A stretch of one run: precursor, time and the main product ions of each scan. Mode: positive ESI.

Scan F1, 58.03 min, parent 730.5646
97.101; 25 / 121.102; 24 / 184.073; 403 / 292.300; 25 / 293.305; 33 / 294.308; 18 / 311.311; 19 / 339.289; 635 / 340.293; 999 / 341.296; 607 / 390.276; 102 / 391.281; 152 / 392.283; 96 / 712.548; 26

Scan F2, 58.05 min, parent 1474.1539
410.340; 178 / 670.756; 127 / 684.939; 145 / 729.232; 240 / 738.527; 222 / 746.814; 337 / 770.782; 52 / 771.800; 126 / 772.708; 999 / 797.019; 96 / 1054.980; 139

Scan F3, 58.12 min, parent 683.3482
291.327; 165 / 309.335; 999 / 340.050; 253 / 441.450; 46 / 442.437; 73 / 537.611; 714 / 559.660; 378 / 562.693; 228 / 563.658; 393 / 584.721; 327 / 585.735; 129 / 664.202; 41 / 665.060; 126 / 666.342; 848

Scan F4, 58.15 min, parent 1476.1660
718.884; 143 / 720.824; 77 / 730.925; 161 / 732.678; 614 / 734.801; 99 / 744.722; 999 / 746.703; 550 / 758.660; 197 / 770.600; 66 / 772.675; 544 / 773.764; 83 / 898.117; 68 / 915.970; 223 / 927.871; 122

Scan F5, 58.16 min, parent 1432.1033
339.336; 256 / 390.436; 729 / 391.404; 262 / 563.662; 970 / 587.740; 210 / 588.722; 213 / 702.656; 465 / 703.712; 699 / 704.669; 996 / 728.695; 999 / 729.693; 814 / 730.693; 539 / 952.070; 331 / 952.977; 447

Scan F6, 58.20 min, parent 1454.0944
339.326; 38 / 361.301; 68 / 364.365; 113 / 392.331; 354 / 561.615; 77 / 611.705; 85 / 684.738; 24 / 701.681; 17 / 702.636; 327 / 734.701; 41 / 750.679; 19 / 752.611; 999 / 952.875; 135 / 974.903; 141

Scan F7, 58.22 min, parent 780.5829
97.101; 57 / 146.982; 117 / 164.009; 73 / 184.073; 999 / 250.252; 64 / 262.253; 645 / 280.264; 58 / 597.478; 123 / 600.570; 224 / 602.583; 74 / 618.583; 79 / 639.568; 436 / 721.517; 264 / 780.587; 193

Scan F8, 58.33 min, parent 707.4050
184.093; 221 / 185.074; 29 / 322.036; 364 / 333.380; 325 / 351.372; 999 / 561.683; 24 / 564.704; 43 / 565.713; 91 / 566.714; 176 / 583.621; 38 / 587.768; 44 / 609.715; 52 / 688.774; 35 / 690.329; 618

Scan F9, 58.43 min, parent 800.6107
184.007; 502 / 184.978; 53 / 185.982; 35 / 414.295; 67 / 489.269; 27 / 507.329; 38 / 637.759; 10 / 659.633; 140 / 677.643; 91 / 741.578; 13 / 757.580; 999

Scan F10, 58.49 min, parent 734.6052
183.990; 999 / 184.997; 18 / 294.314; 293 / 296.320; 13 / 448.383; 14 / 593.655; 10 / 691.656; 12

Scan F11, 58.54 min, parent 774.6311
184.002; 999 / 184.975; 185 / 185.976; 46 / 414.297; 39 / 481.388; 12 / 633.608; 71 / 651.688; 40 / 731.574; 464

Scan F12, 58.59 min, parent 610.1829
147.066; 38 / 149.045; 142 / 221.084; 301 / 239.095; 97 / 266.999; 100 / 281.051; 193 / 285.010; 228 / 299.062; 140 / 326.966; 23 / 344.977; 40 / 355.070; 999 / 400.985; 142 / 415.037; 103 / 418.995; 45

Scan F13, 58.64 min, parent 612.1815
149.045; 225 / 221.084; 392 / 223.081; 131 / 239.095; 124 / 281.051; 175 / 283.048; 148 / 285.010; 215 / 287.007; 132 / 299.062; 129 / 355.070; 674 / 356.070; 432 / 357.067; 999 / 402.983; 174 / 417.035; 136

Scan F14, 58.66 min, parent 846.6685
183.987; 92 / 526.425; 14 / 534.585; 13 / 659.742; 23 / 660.752; 11 / 661.703; 263 / 662.341; 12 / 663.823; 22 / 687.834; 17 / 705.778; 35 / 786.693; 44 / 787.693; 437 / 788.747; 999 / 828.954; 25

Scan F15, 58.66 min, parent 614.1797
149.045; 684 / 151.042; 405 / 221.084; 577 / 223.081; 577 / 268.996; 397 / 283.048; 476 / 285.010; 505 / 286.010; 408 / 287.007; 999 / 301.059; 366 / 357.068; 915 / 358.068; 439 / 359.066; 476 / 402.983; 357

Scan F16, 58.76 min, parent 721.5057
184.060; 999 / 185.027; 213 / 186.118; 38 / 364.355; 11 / 575.611; 16 / 579.722; 20 / 580.693; 152 / 581.776; 159 / 597.756; 14 / 663.661; 75 / 703.971; 15 / 705.620; 19

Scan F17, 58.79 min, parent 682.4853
157.004; 109 / 275.185; 59 / 293.300; 119 / 298.362; 83 / 324.253; 49 / 367.416; 52 / 371.227; 50 / 535.592; 68 / 537.690; 60 / 584.794; 159 / 608.876; 50 / 617.277; 88 / 664.836; 260 / 665.637; 999

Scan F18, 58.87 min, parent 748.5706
184.006; 296 / 184.990; 63 / 185.988; 16 / 605.645; 79 / 606.689; 140 / 607.650; 999

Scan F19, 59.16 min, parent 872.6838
94.918; 23 / 106.027; 22 / 128.907; 23 / 170.931; 23 / 184.073; 999 / 249.301; 22 / 272.849; 25 / 309.279; 872 / 344.022; 22 / 629.075; 23 / 652.812; 29 / 752.918; 25 / 790.532; 157 / 803.277; 31

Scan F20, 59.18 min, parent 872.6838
184.109; 117 / 309.334; 898 / 311.325; 63 / 464.347; 56 / 687.820; 597 / 689.756; 57 / 731.608; 145 / 771.518; 220 / 790.760; 362 / 812.763; 124 / 813.798; 459 / 814.791; 999 / 854.962; 142 / 855.747; 128

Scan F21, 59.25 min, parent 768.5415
120.966; 310 / 146.982; 163 / 164.008; 827 / 184.073; 451 / 250.253; 61 / 341.306; 56 / 362.277; 42 / 441.238; 56 / 563.540; 217 / 585.522; 96 / 605.551; 666 / 627.532; 999 / 709.515; 622 / 725.509; 378

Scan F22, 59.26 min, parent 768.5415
163.939; 34 / 184.026; 49 / 406.380; 76 / 407.406; 104 / 408.399; 36 / 588.704; 70 / 605.700; 35 / 606.725; 35 / 613.700; 52 / 627.663; 850 / 645.681; 55 / 708.774; 77 / 709.662; 999 / 725.632; 945

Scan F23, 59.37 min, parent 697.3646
209.137; 13 / 305.326; 172 / 323.313; 999 / 340.059; 299 / 678.663; 36 / 679.793; 166 / 680.466; 522

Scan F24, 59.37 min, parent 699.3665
139.181; 13 / 193.092; 15 / 294.323; 23 / 295.305; 18 / 325.369; 456 / 340.082; 77 / 341.101; 36 / 342.046; 257 / 679.685; 15 / 681.102; 169 / 682.439; 999

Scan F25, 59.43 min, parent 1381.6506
744.814; 519 / 781.691; 221 / 782.772; 234 / 788.835; 418 / 810.718; 298 / 814.688; 605 / 815.741; 999 / 927.851; 449 / 1014.990; 249 / 1016.826; 207 / 1024.623; 256 / 1163.146; 206 / 1363.054; 392 / 1363.688; 306

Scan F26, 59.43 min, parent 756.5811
146.982; 279 / 184.073; 369 / 295.319; 53 / 363.289; 568 / 364.293; 999 / 365.295; 620 / 392.293; 110 / 392.319; 96 / 393.296; 184 / 394.298; 75 / 551.547; 178 / 573.476; 104 / 697.516; 658 / 756.590; 199

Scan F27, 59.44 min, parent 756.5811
294.344; 14 / 363.372; 188 / 364.362; 396 / 365.353; 272 / 366.341; 51 / 391.441; 45 / 392.398; 750 / 393.386; 999 / 394.364; 512 / 615.723; 193 / 696.683; 24 / 697.638; 289 / 737.737; 93 / 738.720; 257

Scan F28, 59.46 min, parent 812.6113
125.000; 51 / 146.982; 464 / 147.985; 30 / 184.073; 999 / 185.077; 50 / 207.998; 50 / 468.257; 17 / 605.551; 41 / 606.554; 173 / 607.558; 57 / 627.532; 36 / 628.535; 188 / 629.539; 59 / 752.528; 34

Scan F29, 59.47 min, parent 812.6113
184.041; 88 / 627.773; 37 / 628.732; 170 / 629.721; 47 / 752.036; 162 / 752.744; 999 / 753.632; 264

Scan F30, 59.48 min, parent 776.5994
120.966; 60 / 145.998; 21 / 164.008; 167 / 184.073; 999 / 185.077; 40 / 186.078; 19 / 307.300; 31 / 385.274; 55 / 465.238; 48 / 613.556; 53 / 635.537; 95 / 653.547; 17 / 733.514; 318 / 734.518; 45

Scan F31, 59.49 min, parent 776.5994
184.019; 346 / 185.017; 27 / 385.341; 59 / 392.343; 143 / 414.342; 83 / 465.340; 23 / 483.352; 29 / 577.631; 28 / 591.666; 87 / 635.694; 129 / 653.705; 67 / 732.994; 76 / 733.665; 999 / 758.695; 32

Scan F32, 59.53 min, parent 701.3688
341.160; 54 / 341.964; 107 / 343.109; 218 / 364.279; 76 / 388.425; 78 / 553.544; 69 / 571.539; 72 / 605.899; 76 / 642.062; 165 / 643.081; 94 / 655.777; 129 / 683.435; 305 / 684.471; 999 / 685.530; 80

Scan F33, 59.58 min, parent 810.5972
95.085; 16 / 109.101; 13 / 125.000; 12 / 146.982; 999 / 184.073; 407 / 265.253; 22 / 267.268; 11 / 467.254; 56 / 469.268; 18 / 506.359; 13 / 605.551; 544 / 627.532; 872 / 751.524; 292 / 810.599; 113

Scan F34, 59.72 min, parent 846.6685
124.999; 30 / 146.981; 28 / 164.008; 41 / 184.073; 999 / 205.262; 18 / 221.007; 18 / 360.031; 18 / 483.448; 18 / 491.557; 19 / 564.560; 19 / 661.613; 123 / 681.129; 20 / 705.571; 119 / 787.553; 28

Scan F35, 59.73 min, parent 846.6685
183.985; 50 / 659.616; 13 / 660.697; 46 / 661.678; 999 / 663.565; 18 / 704.994; 15 / 705.658; 226 / 723.665; 13 / 748.732; 14 / 786.705; 23 / 787.603; 196 / 788.670; 285 / 802.855; 14 / 803.598; 115

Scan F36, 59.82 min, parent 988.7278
352.292; 219 / 526.530; 239 / 812.951; 339 / 825.971; 260 / 826.964; 741 / 834.632; 216 / 857.958; 197 / 871.993; 212 / 911.087; 338 / 927.170; 220 / 931.228; 202 / 953.173; 316 / 970.934; 999 / 971.799; 253

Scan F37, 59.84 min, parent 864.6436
184.022; 999 / 207.995; 14 / 526.470; 27 / 578.554; 42 / 653.751; 15 / 679.692; 169 / 680.698; 25 / 681.743; 35 / 782.708; 300 / 804.695; 99 / 805.760; 144 / 846.089; 17 / 846.804; 24 / 847.746; 32

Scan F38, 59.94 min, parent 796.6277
184.015; 331 / 528.430; 14 / 615.734; 22 / 655.682; 999 / 736.695; 134 / 737.673; 91 / 752.584; 16

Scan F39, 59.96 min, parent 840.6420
183.966; 999 / 185.015; 19 / 207.919; 31 / 576.460; 19 / 633.743; 47 / 641.674; 17 / 655.640; 736 / 717.583; 17 / 742.741; 25 / 753.663; 35 / 780.690; 21 / 781.620; 105 / 782.635; 16 / 840.654; 43

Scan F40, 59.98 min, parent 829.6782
184.003; 999 / 309.328; 23 / 310.319; 22 / 629.845; 17 / 630.738; 124 / 644.730; 46 / 666.820; 19 / 667.820; 81 / 688.651; 14 / 706.714; 11 / 770.245; 31 / 770.847; 17 / 786.732; 68 / 811.761; 354

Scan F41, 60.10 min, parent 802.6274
183.971; 999 / 184.895; 42 / 414.306; 43 / 604.697; 29 / 640.742; 16 / 641.758; 22 / 661.718; 68 / 662.658; 74 / 679.658; 59 / 680.627; 32 / 759.631; 490 / 760.628; 335 / 785.671; 160 / 802.633; 47

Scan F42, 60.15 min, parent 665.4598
497.281; 11 / 551.327; 16 / 552.332; 172 / 553.335; 281 / 607.388; 14 / 608.394; 278 / 609.398; 999

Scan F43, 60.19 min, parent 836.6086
184.020; 23 / 651.683; 148 / 653.713; 199 / 681.710; 10 / 749.498; 10 / 776.992; 83 / 777.696; 999

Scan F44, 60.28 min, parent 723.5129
95.085; 11 / 125.000; 14 / 146.982; 285 / 169.057; 11 / 184.073; 999 / 185.077; 310 / 186.078; 169 / 187.080; 11 / 327.175; 23 / 340.005; 25 / 577.495; 30 / 577.570; 48 / 599.486; 40 / 599.562; 18

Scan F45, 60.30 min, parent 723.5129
184.009; 303 / 184.984; 117 / 186.106; 34 / 365.413; 32 / 577.074; 41 / 577.737; 432 / 578.678; 44 / 599.609; 999 / 600.644; 30 / 625.640; 50 / 664.541; 48 / 665.694; 42 / 705.719; 122 / 706.614; 115

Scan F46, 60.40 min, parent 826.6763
120.966; 33 / 125.000; 33 / 146.982; 15 / 164.008; 28 / 184.073; 999 / 185.077; 125 / 186.078; 42 / 222.014; 53 / 487.223; 26 / 605.549; 21 / 627.533; 32 / 643.588; 18 / 685.553; 51 / 783.529; 39

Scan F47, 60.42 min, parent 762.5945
184.029; 999 / 184.981; 123 / 185.964; 26 / 294.325; 185 / 296.366; 13 / 577.549; 21 / 620.722; 13 / 621.769; 70 / 637.671; 23 / 638.738; 24 / 663.545; 26 / 704.734; 16

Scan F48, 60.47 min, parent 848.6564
125.000; 6 / 184.073; 213 / 848.658; 999

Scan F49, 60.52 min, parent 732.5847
184.023; 217 / 339.339; 119 / 340.348; 181 / 364.314; 789 / 365.317; 999 / 366.309; 475 / 367.348; 186 / 368.365; 358 / 369.390; 219 / 392.377; 472 / 393.350; 755 / 394.332; 394 / 713.702; 133 / 714.685; 524

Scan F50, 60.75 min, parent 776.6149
184.058; 999 / 185.028; 96 / 186.022; 51 / 385.359; 112 / 387.458; 12 / 390.375; 34 / 392.391; 263 / 577.648; 112 / 591.692; 314 / 635.692; 45 / 652.915; 23 / 732.750; 21 / 733.749; 119 / 758.858; 65

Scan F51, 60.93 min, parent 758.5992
184.014; 527 / 339.352; 96 / 340.418; 137 / 367.365; 174 / 368.377; 278 / 369.398; 180 / 390.346; 735 / 391.358; 999 / 392.352; 571 / 418.341; 442 / 419.391; 779 / 420.391; 494 / 617.727; 667 / 740.744; 450

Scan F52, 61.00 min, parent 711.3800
319.337; 280 / 337.301; 999 / 339.994; 274 / 441.308; 68 / 442.367; 99 / 564.749; 76 / 565.639; 653 / 586.665; 55 / 587.622; 251 / 590.649; 210 / 591.669; 206 / 612.637; 243 / 613.609; 112 / 694.284; 685

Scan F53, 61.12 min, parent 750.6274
184.013; 999 / 185.028; 230 / 186.032; 69 / 511.593; 13 / 626.750; 158 / 707.628; 16

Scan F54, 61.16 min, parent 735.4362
184.031; 613 / 185.096; 48 / 322.032; 261 / 361.433; 352 / 379.440; 999 / 589.668; 171 / 591.715; 47 / 592.776; 106 / 593.715; 433 / 594.794; 257 / 611.763; 253 / 637.807; 50 / 716.840; 58 / 718.368; 360

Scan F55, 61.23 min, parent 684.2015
149.045; 284 / 207.033; 86 / 221.084; 448 / 225.043; 290 / 239.095; 153 / 266.999; 88 / 281.051; 165 / 285.010; 183 / 299.062; 138 / 341.018; 999 / 355.070; 701 / 359.029; 818 / 400.985; 158 / 429.089; 403

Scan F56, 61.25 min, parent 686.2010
149.045; 440 / 221.084; 675 / 341.018; 852 / 342.018; 520 / 343.016; 873 / 355.070; 765 / 356.071; 542 / 357.068; 806 / 359.029; 676 / 360.029; 447 / 361.026; 752 / 429.088; 500 / 430.089; 421 / 431.087; 999

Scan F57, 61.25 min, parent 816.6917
98.984; 21 / 104.107; 13 / 125.000; 87 / 126.003; 11 / 127.004; 15 / 184.073; 999 / 185.077; 275 / 186.078; 183 / 187.081; 19

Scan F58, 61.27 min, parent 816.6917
184.031; 999 / 185.019; 382 / 186.043; 219 / 187.022; 25 / 605.715; 13 / 631.834; 101 / 654.885; 11 / 718.728; 15 / 757.665; 92 / 758.841; 20 / 773.642; 75 / 797.885; 23 / 798.877; 262 / 799.783; 17

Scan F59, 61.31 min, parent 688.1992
149.045; 402 / 221.084; 396 / 223.080; 296 / 341.017; 336 / 342.018; 323 / 343.015; 999 / 344.016; 355 / 345.014; 379 / 357.067; 614 / 358.068; 329 / 360.028; 314 / 361.026; 793 / 362.027; 314 / 431.087; 342

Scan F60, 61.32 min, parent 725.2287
361.280; 347 / 362.389; 152 / 364.279; 999 / 365.278; 325 / 386.194; 39 / 600.713; 163 / 601.670; 118 / 627.709; 93 / 666.562; 263 / 669.684; 45 / 681.526; 244 / 682.675; 150 / 706.625; 148 / 707.694; 216

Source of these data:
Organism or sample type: Homo sapiens
Mass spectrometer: LTQ Orbitrap Velos
This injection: material: Calu-3 2B4 cells; time: 0 hours; method: lipidomics, positive mode; treatment: mock infection
Dataset: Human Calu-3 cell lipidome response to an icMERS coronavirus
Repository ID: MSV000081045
